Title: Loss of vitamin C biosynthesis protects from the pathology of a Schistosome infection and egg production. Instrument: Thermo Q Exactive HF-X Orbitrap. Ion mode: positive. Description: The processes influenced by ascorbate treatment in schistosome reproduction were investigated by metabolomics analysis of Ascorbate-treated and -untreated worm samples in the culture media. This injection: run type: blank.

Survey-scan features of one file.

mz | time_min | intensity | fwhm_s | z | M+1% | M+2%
296.065 | 7.34 | 7.8e5 | 10 | - | - | -
132.089 | 7.34 | 3.8e5 | 7 | - | - | -
132.083 | 7.34 | 3.2e5 | 17 | - | - | -
336.086 | 7.34 | 2.6e5 | 10 | - | - | -
193.081 | 7.34 | 2.5e5 | 6 | - | - | -
413.082 | 7.34 | 2.1e5 | 7 | - | - | -
130.086 | 7.34 | 1.6e5 | 35 | - | - | -
120.075 | 7.34 | 1.5e5 | 8 | - | - | -
130.159 | 7.34 | 1.2e5 | 8 | - | - | -
484.113 | 7.34 | 1.1e5 | 14 | - | - | -
266.074 | 7.34 | 1.0e5 | 5 | - | - | -
132.081 | 7.36 | 8.8e5 | 10 | - | - | -
261.087 | 7.36 | 8.5e5 | 13 | - | - | -
269.110 | 7.36 | 7.7e5 | 19 | - | - | -
124.087 | 7.36 | 4.9e5 | 19 | - | - | -
595.122 | 7.36 | 2.9e5 | 11 | - | - | -
285.083 | 7.36 | 2.6e5 | 18 | - | - | -
270.118 | 7.36 | 2.4e5 | 15 | - | - | -
468.139 | 7.36 | 2.4e5 | 10 | - | - | -
154.058 | 7.36 | 2.2e5 | 15 | - | - | -
597.108 | 7.36 | 1.8e5 | 19 | - | - | -
221.084 | 7.36 | 1.5e5 | 11 | - | - | -
300.472 | 7.36 | 1.3e5 | 7 | - | - | -
343.163 | 7.36 | 1.1e5 | 16 | - | - | -
409.110 | 7.36 | 9.8e4 | 10 | - | - | -
537.226 | 7.36 | 8.8e4 | 9 | - | - | -
406.077 | 7.38 | 1.5e6 | 17 | - | - | -
184.063 | 7.38 | 1.4e6 | 7 | - | - | -
206.045 | 7.38 | 1.0e6 | 8 | - | - | -
575.127 | 7.38 | 9.0e5 | 10 | - | - | -
198.097 | 7.38 | 3.8e5 | 14 | - | - | -
132.087 | 7.38 | 3.5e5 | 13 | - | - | -
230.121 | 7.38 | 1.8e5 | 25 | - | - | -
594.126 | 7.38 | 1.5e5 | 18 | - | - | -
199.107 | 7.38 | 1.0e5 | 8 | - | - | -
77.851 | 7.38 | 9.3e4 | 27 | - | - | -
383.114 | 7.40 | 1.3e6 | 10 | 1 | 15 | -
222.019 | 7.40 | 6.7e5 | 8 | - | - | -
311.143 | 7.40 | 4.5e5 | 9 | - | - | -
103.058 | 7.40 | 2.5e5 | 10 | - | - | -
429.056 | 7.40 | 2.5e5 | 8 | - | - | -
164.091 | 7.40 | 2.4e5 | 8 | - | - | -
189.123 | 7.40 | 1.9e5 | 6 | - | - | -
161.092 | 7.40 | 1.3e5 | 17 | - | - | -
185.055 | 7.42 | 1.3e6 | 7 | 1 | 10 | -
180.086 | 7.42 | 8.9e5 | 11 | - | - | -
120.068 | 7.42 | 6.2e5 | 10 | - | - | -
144.065 | 7.42 | 3.4e5 | 26 | - | - | -
120.069 | 7.42 | 2.9e5 | 8 | - | - | -
202.068 | 7.42 | 1.7e5 | 8 | - | - | -
698.251 | 7.42 | 1.7e5 | 16 | - | - | -
121.062 | 7.42 | 1.6e5 | 11 | - | - | -
120.055 | 7.42 | 1.5e5 | 10 | - | - | -
248.058 | 7.42 | 1.4e5 | 8 | - | - | -
346.159 | 7.42 | 1.2e5 | 10 | - | - | -
131.081 | 7.44 | 3.1e5 | 14 | - | - | -
120.058 | 7.44 | 1.7e5 | 9 | - | - | -
120.072 | 7.44 | 1.5e5 | 13 | - | - | -
309.128 | 7.44 | 1.4e5 | 7 | - | - | -
202.107 | 7.44 | 1.3e5 | 34 | - | - | -
217.129 | 7.44 | 1.1e5 | 9 | - | - | -
242.074 | 7.44 | 7.1e4 | 6 | - | - | -
357.106 | 7.46 | 3.9e5 | 7 | - | - | -
252.048 | 7.46 | 2.8e5 | 9 | - | - | -
226.179 | 7.46 | 1.5e5 | 30 | - | - | -
169.098 | 7.46 | 1.4e5 | 6 | - | - | -
228.231 | 7.46 | 9.8e4 | 15 | - | - | -
170.061 | 7.48 | 9.8e5 | 8 | - | - | -
233.035 | 7.48 | 2.6e5 | 7 | - | - | -
89.071 | 7.48 | 1.7e5 | 8 | - | - | -
716.379 | 7.48 | 1.4e5 | 7 | - | - | -
220.092 | 7.48 | 1.0e5 | 7 | - | - | -
147.072 | 7.49 | 1.0e6 | 8 | - | - | -
464.142 | 7.49 | 1.8e5 | 34 | - | - | -
98.060 | 7.49 | 1.6e5 | 22 | - | - | -
169.017 | 7.49 | 1.4e5 | 7 | - | - | -
196.063 | 7.49 | 1.4e5 | 9 | - | - | -
373.080 | 7.49 | 1.4e5 | 7 | - | - | -
97.039 | 7.49 | 1.3e5 | 62 | - | - | -
126.022 | 7.53 | 7.3e5 | 8 | - | - | -
215.066 | 7.53 | 2.8e5 | 7 | - | - | -
262.200 | 7.53 | 2.1e5 | 16 | - | - | -
458.346 | 7.53 | 1.6e5 | 25 | - | - | -
126.055 | 7.55 | 3.1e5 | 38 | - | - | -
147.055 | 7.55 | 2.3e5 | 18 | - | - | -
346.330 | 7.55 | 2.1e5 | 18 | - | - | -
166.107 | 7.57 | 5.4e5 | 12 | - | - | -
222.987 | 7.57 | 4.3e5 | 14 | - | - | -
270.147 | 7.57 | 2.6e5 | 31 | - | - | -
227.102 | 7.57 | 2.4e5 | 7 | - | - | -
74.097 | 7.59 | 2.6e5 | 11 | - | - | -
315.114 | 7.59 | 2.1e5 | 15 | - | - | -
378.126 | 7.59 | 1.7e5 | 5 | - | - | -
212.037 | 7.59 | 1.5e5 | 10 | - | - | -
359.090 | 7.61 | 1.0e6 | 11 | - | - | -
286.150 | 7.61 | 4.6e5 | 7 | - | - | -
187.126 | 7.61 | 2.5e5 | 7 | - | - | -
85.041 | 7.61 | 2.4e5 | 12 | - | - | -
355.069 | 7.61 | 2.3e5 | 15 | - | - | -
209.012 | 7.61 | 2.1e5 | 15 | - | - | -
